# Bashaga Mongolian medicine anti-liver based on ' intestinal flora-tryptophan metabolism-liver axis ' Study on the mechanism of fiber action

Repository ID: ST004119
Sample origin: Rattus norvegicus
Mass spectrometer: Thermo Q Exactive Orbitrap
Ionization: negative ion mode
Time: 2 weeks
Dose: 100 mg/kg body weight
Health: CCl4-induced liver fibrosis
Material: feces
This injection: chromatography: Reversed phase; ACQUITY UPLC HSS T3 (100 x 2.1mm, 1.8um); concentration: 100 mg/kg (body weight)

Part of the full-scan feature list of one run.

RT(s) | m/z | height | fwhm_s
455 | 489.322 | 4.5e5 | 9
455 | 295.228 | 3.6e5 | 11
455 | 379.285 | 2.6e5 | 9
455 | 599.379 | 1.4e5 | 28
455 | 324.846 | 1.2e5 | 20
455 | 643.405 | 1.1e5 | 22
455 | 457.297 | 1.0e5 | 13
455 | 337.238 | 7.6e4 | 17
455 | 199.886 | 7.2e4 | 68
455 | 448.315 | 6.8e4 | 17
455 | 321.243 | 5.2e4 | 9
455 | 464.346 | 4.7e4 | 26
455 | 147.938 | 4.5e4 | 13
455 | 222.913 | 4.3e4 | 39
455 | 627.481 | 3.3e4 | 11
455 | 490.361 | 3.2e4 | 17
457 | 460.284 | 4.2e5 | 7
457 | 538.353 | 3.1e5 | 9
457 | 479.337 | 2.5e5 | 33
457 | 540.330 | 2.1e5 | 7
457 | 423.296 | 1.1e5 | 9
457 | 104.927 | 1.1e5 | 70
457 | 555.353 | 9.0e4 | 26
457 | 191.945 | 7.1e4 | 39
457 | 308.864 | 6.1e4 | 37
457 | 437.269 | 5.6e4 | 11
457 | 314.817 | 4.6e4 | 42
457 | 207.930 | 4.1e4 | 18
457 | 245.903 | 3.4e4 | 17
457 | 517.315 | 3.3e4 | 15
457 | 325.854 | 3.3e4 | 39
457 | 449.363 | 2.9e4 | 11
459 | 103.919 | 3.3e5 | 59
459 | 297.827 | 5.2e4 | 55
459 | 163.912 | 3.9e4 | 33
459 | 161.849 | 3.5e4 | 9
461 | 462.331 | 1.8e5 | 15
461 | 291.160 | 1.2e5 | 7
461 | 144.942 | 8.4e4 | 89
461 | 543.257 | 8.0e4 | 9
461 | 332.174 | 5.9e4 | 24
461 | 497.348 | 4.0e4 | 46
461 | 143.938 | 3.6e4 | 26
463 | 535.273 | 5.3e5 | 15
463 | 347.222 | 3.3e5 | 9
463 | 491.337 | 2.0e5 | 15
463 | 277.144 | 1.9e5 | 9
463 | 396.092 | 1.7e5 | 15
463 | 569.193 | 1.4e5 | 9
463 | 452.305 | 1.3e5 | 11
463 | 371.152 | 1.2e5 | 15
463 | 398.089 | 1.1e5 | 9
463 | 402.268 | 1.0e5 | 9
463 | 622.232 | 1.0e5 | 9
463 | 356.047 | 6.7e4 | 35
463 | 354.150 | 6.5e4 | 9
463 | 351.184 | 6.5e4 | 9
463 | 529.315 | 6.3e4 | 20
463 | 598.207 | 5.0e4 | 9
463 | 401.087 | 4.7e4 | 68
463 | 432.069 | 4.6e4 | 15
463 | 146.024 | 4.3e4 | 22
463 | 705.434 | 3.4e4 | 20
466 | 659.509 | 3.8e5 | 11
466 | 502.294 | 3.5e5 | 9
466 | 373.205 | 3.5e5 | 11
466 | 634.205 | 3.2e5 | 9
466 | 636.201 | 3.1e5 | 9
466 | 477.358 | 3.0e5 | 13
466 | 255.232 | 2.5e5 | 9
466 | 598.228 | 2.2e5 | 9
466 | 620.190 | 2.0e5 | 9
466 | 201.801 | 1.9e5 | 43
466 | 699.380 | 1.8e5 | 13
466 | 548.342 | 1.5e5 | 9
466 | 588.253 | 1.5e5 | 9
466 | 527.303 | 1.4e5 | 15
466 | 625.247 | 1.1e5 | 9
466 | 592.195 | 1.1e5 | 9
466 | 605.243 | 1.0e5 | 9
466 | 595.184 | 1.0e5 | 9
466 | 363.220 | 9.2e4 | 9
466 | 637.179 | 8.7e4 | 9
466 | 550.209 | 8.7e4 | 9
466 | 455.247 | 8.1e4 | 11
466 | 510.237 | 8.0e4 | 9
466 | 698.131 | 6.9e4 | 9
466 | 523.273 | 6.6e4 | 9
466 | 653.372 | 4.8e4 | 9
466 | 262.858 | 4.3e4 | 61
466 | 359.223 | 4.2e4 | 18
468 | 587.322 | 3.9e5 | 7
468 | 725.395 | 3.5e5 | 9
468 | 573.379 | 3.3e5 | 9
468 | 224.826 | 3.2e5 | 68
468 | 564.333 | 3.0e5 | 15
468 | 475.306 | 2.7e5 | 11
468 | 339.200 | 2.0e5 | 65
468 | 333.205 | 1.8e5 | 9
468 | 525.289 | 1.4e5 | 11
468 | 647.362 | 1.3e5 | 9
468 | 481.263 | 1.3e5 | 13
468 | 176.836 | 1.2e5 | 68
468 | 598.335 | 1.1e5 | 9
468 | 178.833 | 1.0e5 | 59
468 | 389.236 | 1.0e5 | 11
468 | 120.898 | 9.2e4 | 59
468 | 513.289 | 9.0e4 | 20
468 | 241.180 | 8.3e4 | 17
468 | 403.285 | 7.8e4 | 13
468 | 361.238 | 6.6e4 | 35
468 | 519.368 | 5.4e4 | 13
468 | 123.893 | 5.1e4 | 35
468 | 625.467 | 4.9e4 | 28
468 | 349.867 | 3.6e4 | 55
468 | 326.830 | 3.6e4 | 35
470 | 279.233 | 4.9e5 | 9
470 | 521.294 | 4.6e5 | 11
470 | 323.222 | 3.6e5 | 9
470 | 222.829 | 3.1e5 | 68
470 | 336.858 | 2.1e5 | 105
470 | 431.316 | 1.8e5 | 13
470 | 180.899 | 9.3e4 | 96
470 | 251.846 | 6.6e4 | 33
470 | 535.363 | 4.8e4 | 35
470 | 352.853 | 4.5e4 | 98
470 | 460.277 | 4.1e4 | 13
470 | 637.431 | 4.1e4 | 15
470 | 334.863 | 3.5e4 | 26
470 | 158.977 | 3.3e4 | 35
472 | 537.325 | 4.0e5 | 11
472 | 209.948 | 1.7e5 | 35
472 | 580.327 | 1.1e5 | 18
472 | 226.823 | 1.0e5 | 57
472 | 445.332 | 9.1e4 | 24
472 | 136.909 | 7.7e4 | 41
472 | 298.239 | 5.4e4 | 11
472 | 249.892 | 5.2e4 | 57
472 | 481.298 | 4.8e4 | 18
472 | 563.335 | 4.5e4 | 55
472 | 306.815 | 3.6e4 | 37
472 | 251.201 | 3.4e4 | 13
472 | 531.281 | 3.3e4 | 11
472 | 161.875 | 2.9e4 | 15
472 | 127.014 | 2.8e4 | 63
474 | 557.320 | 3.6e5 | 9
474 | 608.317 | 1.8e5 | 7
474 | 480.310 | 1.5e5 | 9
474 | 530.302 | 1.1e5 | 7
474 | 476.283 | 7.8e4 | 9
474 | 259.816 | 6.1e4 | 81
474 | 163.846 | 4.7e4 | 59
474 | 421.296 | 3.9e4 | 15
474 | 351.254 | 3.7e4 | 24
474 | 461.290 | 3.6e4 | 13
474 | 248.921 | 3.6e4 | 33
474 | 407.316 | 3.0e4 | 15
477 | 315.254 | 1.6e5 | 11
477 | 193.815 | 1.0e5 | 37
477 | 453.322 | 9.9e4 | 48
477 | 235.926 | 9.7e4 | 111
477 | 612.260 | 7.9e4 | 9
477 | 534.116 | 4.9e4 | 11
477 | 180.830 | 3.4e4 | 37
477 | 122.895 | 3.2e4 | 24
477 | 241.793 | 3.0e4 | 22
477 | 500.312 | 2.8e4 | 18
479 | 471.311 | 3.1e5 | 20
479 | 291.196 | 1.6e5 | 9
479 | 434.072 | 1.3e5 | 9
479 | 244.896 | 7.8e4 | 70
479 | 463.379 | 6.7e4 | 31
479 | 505.317 | 6.0e4 | 15
479 | 553.338 | 3.1e4 | 15
479 | 537.343 | 3.1e4 | 18
479 | 547.363 | 2.9e4 | 18
481 | 660.513 | 1.7e5 | 26
481 | 507.332 | 1.7e5 | 20
481 | 219.845 | 1.5e5 | 57
481 | 259.877 | 5.5e4 | 31
481 | 361.259 | 4.4e4 | 13
481 | 327.200 | 4.3e4 | 18
481 | 257.212 | 3.7e4 | 18
481 | 159.859 | 3.3e4 | 24
483 | 566.346 | 3.8e5 | 11
483 | 420.092 | 1.7e5 | 11
483 | 499.273 | 1.6e5 | 13
483 | 517.314 | 1.2e5 | 11
483 | 303.200 | 8.1e4 | 11
483 | 581.331 | 6.2e4 | 18
483 | 535.310 | 5.9e4 | 18
483 | 522.334 | 5.7e4 | 15
483 | 112.998 | 3.6e4 | 20
485 | 429.297 | 4.3e5 | 11
485 | 481.353 | 3.5e5 | 13
485 | 623.325 | 2.3e5 | 13
485 | 548.341 | 2.0e5 | 15
485 | 255.822 | 1.6e5 | 89
485 | 395.152 | 1.1e5 | 9
485 | 453.300 | 1.0e5 | 13
